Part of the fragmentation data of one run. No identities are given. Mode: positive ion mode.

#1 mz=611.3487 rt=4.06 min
89.0621 = 153, 180.1023 = 173, 343.1665 = 394, 344.1721 = 582, 345.1811 = 679, 346.1808 = 119, 468.2523 = 233, 469.2604 = 99, 470.2659 = 543, 484.2422 = 143, 485.2536 = 136, 486.2604 = 519, 487.2683 = 136, 488.2608 = 77, 565.3045 = 99, 591.3118 = 103, 609.3280 = 416, 611.3445 = 999

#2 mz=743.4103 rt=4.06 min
89.0609 = 53, 133.0872 = 249, 155.0717 = 57, 177.1128 = 72, 221.1346 = 82, 261.1390 = 93, 287.0629 = 46, 349.1986 = 60, 375.2145 = 50, 393.2066 = 63, 732.4041 = 89, 732.9128 = 102, 740.3806 = 71, 740.8999 = 103, 741.3470 = 46, 741.4130 = 98, 741.9042 = 46, 743.4051 = 999

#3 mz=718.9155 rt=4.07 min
87.0440 = 202, 89.0589 = 686, 133.0866 = 999, 177.1150 = 572, 219.1221 = 161, 221.1348 = 141, 243.1239 = 305, 250.1410 = 140, 283.1771 = 154, 303.1667 = 140, 349.1825 = 167, 375.2003 = 155, 437.2461 = 161, 481.2600 = 228, 710.3983 = 221, 710.9004 = 340, 711.3985 = 147, 717.2780 = 136

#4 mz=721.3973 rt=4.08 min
89.0600 = 108, 116.0709 = 27, 131.0708 = 31, 133.0860 = 183, 177.1129 = 80, 261.1313 = 28, 305.1553 = 31, 331.1786 = 29, 349.1828 = 33, 393.2059 = 24, 437.2384 = 24, 481.2640 = 43, 710.3988 = 45, 710.9044 = 34, 718.3790 = 92, 718.8837 = 100, 719.3908 = 72, 721.3898 = 999

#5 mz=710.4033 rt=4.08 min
89.0600 = 345, 133.0870 = 999, 177.1142 = 335, 201.1129 = 101, 221.1420 = 125, 261.1328 = 129, 283.1757 = 97, 305.1589 = 120, 327.2005 = 103, 349.1839 = 150, 375.2063 = 110, 393.2141 = 208, 419.2251 = 119, 437.2361 = 191, 481.2603 = 162, 525.2905 = 96, 570.3333 = 82, 677.3702 = 99

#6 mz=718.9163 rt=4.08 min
89.0610 = 529, 131.0710 = 216, 133.0866 = 923, 177.1134 = 999, 199.0976 = 216, 243.1247 = 201, 261.1325 = 281, 287.1505 = 259, 305.1554 = 255, 327.2030 = 179, 349.1825 = 190, 375.2043 = 256, 393.2101 = 392, 481.2599 = 337, 525.2971 = 201, 710.3986 = 571, 710.8896 = 207, 711.4056 = 206

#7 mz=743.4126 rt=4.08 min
89.0598 = 209, 133.0858 = 621, 177.1130 = 254, 195.1225 = 90, 221.1394 = 94, 239.1507 = 88, 283.1765 = 182, 287.1521 = 77, 309.1924 = 67, 371.2280 = 149, 415.2664 = 84, 463.2482 = 96, 569.3187 = 71, 697.3293 = 71, 740.2796 = 73, 740.8997 = 76, 741.4218 = 95, 743.4047 = 999

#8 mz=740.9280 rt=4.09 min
87.0444 = 148, 89.0587 = 230, 133.0862 = 999, 177.1136 = 804, 221.1357 = 150, 261.1321 = 204, 283.1754 = 306, 305.1607 = 195, 327.2061 = 175, 371.2368 = 259, 375.1958 = 187, 385.2227 = 160, 393.2094 = 290, 463.2627 = 146, 481.2704 = 290, 732.9175 = 201, 733.4081 = 148, 738.9399 = 212

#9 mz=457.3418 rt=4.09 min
86.0978 = 456, 124.0749 = 282, 180.1052 = 469, 185.1657 = 469, 186.1662 = 493, 199.1150 = 261, 213.1622 = 999, 227.1769 = 344, 245.1918 = 539, 269.1285 = 365, 332.1510 = 319, 346.1487 = 319, 393.2101 = 597, 414.3079 = 498, 427.1817 = 261, 454.2874 = 265, 455.2555 = 730, 457.3377 = 274

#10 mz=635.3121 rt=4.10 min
343.1662 = 999, 344.1694 = 220, 345.1743 = 31, 466.2331 = 29, 467.2409 = 51, 468.2454 = 21, 510.2263 = 47, 511.2315 = 43, 512.2308 = 18, 635.3077 = 148

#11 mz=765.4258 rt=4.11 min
89.0610 = 131, 133.0862 = 477, 177.1127 = 170, 221.1363 = 75, 265.1643 = 67, 283.1823 = 100, 287.1473 = 105, 305.1559 = 72, 327.2017 = 69, 394.2176 = 59, 463.2502 = 85, 481.2632 = 85, 754.4498 = 61, 762.4088 = 212, 762.9116 = 94, 763.3975 = 67, 763.8918 = 62, 765.4174 = 999

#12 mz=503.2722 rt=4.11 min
89.0618 = 524, 133.0859 = 720, 155.0693 = 390, 261.1270 = 379, 305.1543 = 375, 309.1942 = 306, 349.1873 = 662, 350.1980 = 417, 359.1663 = 398, 377.1333 = 440, 393.2065 = 329, 437.2465 = 674, 445.0753 = 318, 481.2615 = 769, 482.2704 = 295, 501.2596 = 999, 501.3244 = 417, 501.5906 = 819

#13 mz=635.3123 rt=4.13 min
166.0895 = 16, 180.1034 = 15, 319.1670 = 19, 343.1662 = 999, 344.1716 = 288, 345.1739 = 39, 466.2364 = 40, 467.2408 = 58, 468.2475 = 21, 469.2517 = 20, 510.2231 = 99, 511.2307 = 64, 512.2357 = 18, 635.3086 = 215

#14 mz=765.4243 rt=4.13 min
89.0601 = 148, 133.0858 = 273, 134.0897 = 62, 177.1119 = 171, 221.1361 = 54, 261.1330 = 46, 265.1643 = 55, 371.2242 = 67, 393.2133 = 63, 437.2365 = 59, 481.2635 = 45, 569.3129 = 54, 754.4239 = 102, 754.9310 = 93, 762.4058 = 122, 762.9238 = 130, 763.4105 = 55, 765.4137 = 999

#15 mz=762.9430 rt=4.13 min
89.0597 = 686, 131.0711 = 163, 133.0860 = 999, 177.1131 = 595, 221.1360 = 141, 327.2005 = 150, 331.1821 = 127, 349.1832 = 258, 393.2124 = 147, 419.2285 = 122, 437.2330 = 155, 481.2697 = 127, 569.3355 = 144, 613.3378 = 130, 644.0070 = 130, 754.4187 = 522, 754.9159 = 194, 755.4246 = 207

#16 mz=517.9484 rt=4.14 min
89.0599 = 282, 126.0938 = 253, 133.0857 = 646, 144.0788 = 246, 150.0935 = 253, 166.0898 = 432, 177.1163 = 298, 180.1020 = 756, 229.1539 = 724, 305.1602 = 301, 331.1697 = 263, 349.1864 = 307, 393.2107 = 589, 437.2328 = 957, 481.2622 = 525, 515.2764 = 346, 515.9377 = 999, 516.2696 = 493

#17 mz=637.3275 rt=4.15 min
329.1509 = 15, 343.1665 = 443, 344.1734 = 999, 345.1766 = 245, 346.1790 = 36, 468.2492 = 28, 469.2564 = 212, 470.2603 = 75, 471.2617 = 13, 511.2307 = 10, 512.2398 = 159, 513.2433 = 49, 635.3057 = 28, 637.3230 = 399

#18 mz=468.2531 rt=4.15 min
110.0724 = 139, 156.0773 = 112, 166.0875 = 28, 180.1002 = 42, 225.1417 = 42, 270.1364 = 42, 271.1455 = 77, 283.1457 = 44, 284.1540 = 29, 285.1604 = 194, 286.1648 = 52, 343.1667 = 219, 344.1739 = 999, 345.1783 = 222, 346.1790 = 32, 347.1780 = 32, 466.2912 = 43, 468.2491 = 50

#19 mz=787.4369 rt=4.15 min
89.0597 = 124, 133.0875 = 373, 175.0972 = 61, 177.1124 = 115, 261.1356 = 56, 331.1728 = 92, 349.1831 = 117, 437.2354 = 78, 481.2660 = 62, 525.2914 = 57, 569.3235 = 65, 776.4344 = 71, 776.9499 = 85, 777.4658 = 68, 784.2618 = 58, 784.4264 = 79, 784.9382 = 221, 787.4281 = 999

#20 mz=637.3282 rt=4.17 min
271.1489 = 19, 343.1664 = 309, 344.1742 = 999, 345.1773 = 206, 346.1823 = 26, 468.2497 = 32, 469.2569 = 217, 470.2591 = 56, 512.2370 = 147, 513.2379 = 37, 635.3032 = 21, 637.3232 = 301

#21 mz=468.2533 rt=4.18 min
110.0721 = 175, 120.0805 = 35, 156.0784 = 179, 166.0862 = 40, 179.1530 = 27, 180.1030 = 37, 195.0793 = 31, 211.1185 = 33, 271.1422 = 40, 285.1621 = 161, 343.1667 = 199, 344.1738 = 999, 345.1798 = 205, 346.1823 = 34, 420.2898 = 48, 422.3047 = 30, 466.3055 = 34, 468.2526 = 89

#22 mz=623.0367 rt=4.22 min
331.9540 = 48, 351.9602 = 42, 393.9730 = 123, 413.9785 = 68, 415.9734 = 76, 455.9908 = 126, 457.9832 = 40, 475.9936 = 116, 477.9894 = 288, 540.0057 = 770, 541.0074 = 88, 558.0157 = 257, 623.0314 = 999

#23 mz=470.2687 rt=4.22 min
83.0854 = 42, 110.0714 = 106, 126.0909 = 73, 152.0721 = 25, 156.0779 = 145, 166.0864 = 193, 178.0859 = 50, 180.1021 = 75, 272.1497 = 30, 285.1619 = 124, 286.1669 = 45, 303.1733 = 36, 327.1691 = 37, 344.1749 = 208, 345.1820 = 999, 346.1839 = 222, 468.3092 = 65, 470.2627 = 328

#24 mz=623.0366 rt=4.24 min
331.9547 = 57, 351.9595 = 48, 393.9721 = 151, 413.9750 = 101, 415.9738 = 91, 455.9884 = 128, 475.9970 = 133, 477.9908 = 199, 478.9897 = 37, 540.0054 = 821, 541.0086 = 100, 558.0172 = 240, 559.0200 = 48, 623.0316 = 999

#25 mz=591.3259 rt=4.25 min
87.0453 = 144, 89.0593 = 217, 133.0856 = 221, 177.1120 = 124, 180.1037 = 87, 297.1555 = 151, 303.1751 = 216, 349.1791 = 79, 421.2415 = 85, 437.2393 = 110, 465.2307 = 276, 466.2289 = 79, 469.2588 = 93, 481.2598 = 105, 525.2812 = 134, 589.2228 = 82, 589.3021 = 999, 589.6433 = 76

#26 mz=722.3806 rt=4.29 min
120.0821 = 57, 211.1424 = 96, 282.1787 = 46, 303.1697 = 44, 314.1471 = 44, 395.2631 = 47, 430.1649 = 46, 472.2069 = 237, 473.2182 = 320, 474.2155 = 63, 493.1714 = 43, 596.2775 = 54, 597.2960 = 94, 598.3010 = 149, 599.2911 = 52, 701.2870 = 43, 720.3579 = 108, 722.3737 = 999

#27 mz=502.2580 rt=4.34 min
124.0762 = 127, 130.0908 = 79, 137.0609 = 97, 180.1033 = 216, 181.1078 = 88, 193.0985 = 73, 194.0817 = 231, 209.1048 = 999, 210.1119 = 304, 271.0803 = 63, 301.1509 = 160, 332.1658 = 85, 333.1816 = 954, 334.1285 = 63, 334.1838 = 109, 345.1472 = 560, 346.1532 = 101, 499.2769 = 66

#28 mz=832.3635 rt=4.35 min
126.0933 = 43, 180.1021 = 999, 181.1053 = 106, 303.1703 = 343, 304.1735 = 51, 305.1870 = 97, 306.1904 = 58, 333.0609 = 46, 393.2191 = 42, 403.0936 = 174, 404.1027 = 45, 528.1798 = 293, 529.1861 = 124, 530.1888 = 76, 633.3047 = 38, 830.3264 = 55, 832.3536 = 69

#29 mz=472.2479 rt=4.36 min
108.0438 = 17, 110.0730 = 23, 111.0756 = 19, 124.0762 = 45, 156.0786 = 18, 168.0661 = 91, 180.1025 = 999, 181.1068 = 124, 301.1576 = 22, 303.1713 = 119, 304.1729 = 37, 330.1223 = 14, 345.1470 = 87, 346.1477 = 25, 347.1615 = 129, 348.1679 = 19, 469.3109 = 38, 470.3096 = 13

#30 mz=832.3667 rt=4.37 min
180.1036 = 918, 181.1102 = 42, 303.1709 = 999, 304.1754 = 255, 305.1882 = 157, 306.1818 = 41, 333.1029 = 47, 392.0994 = 36, 403.0948 = 106, 404.1046 = 66, 503.1576 = 41, 528.1826 = 187, 529.1864 = 68, 530.2033 = 108, 531.2126 = 43, 532.2068 = 57, 591.3153 = 59, 832.3668 = 46

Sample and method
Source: Homo sapiens
Instrument: maXis
Study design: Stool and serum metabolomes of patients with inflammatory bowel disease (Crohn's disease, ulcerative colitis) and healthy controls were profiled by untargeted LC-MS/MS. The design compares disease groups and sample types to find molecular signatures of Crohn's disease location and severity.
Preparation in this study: Stool extracted overnight at 4 C in 70% methanol with sulfamethoxazole standard, diluted 1:4; Kinetex C18 UPLC, Bruker maxis qTOF, positive mode, data-dependent MS2.
Sample: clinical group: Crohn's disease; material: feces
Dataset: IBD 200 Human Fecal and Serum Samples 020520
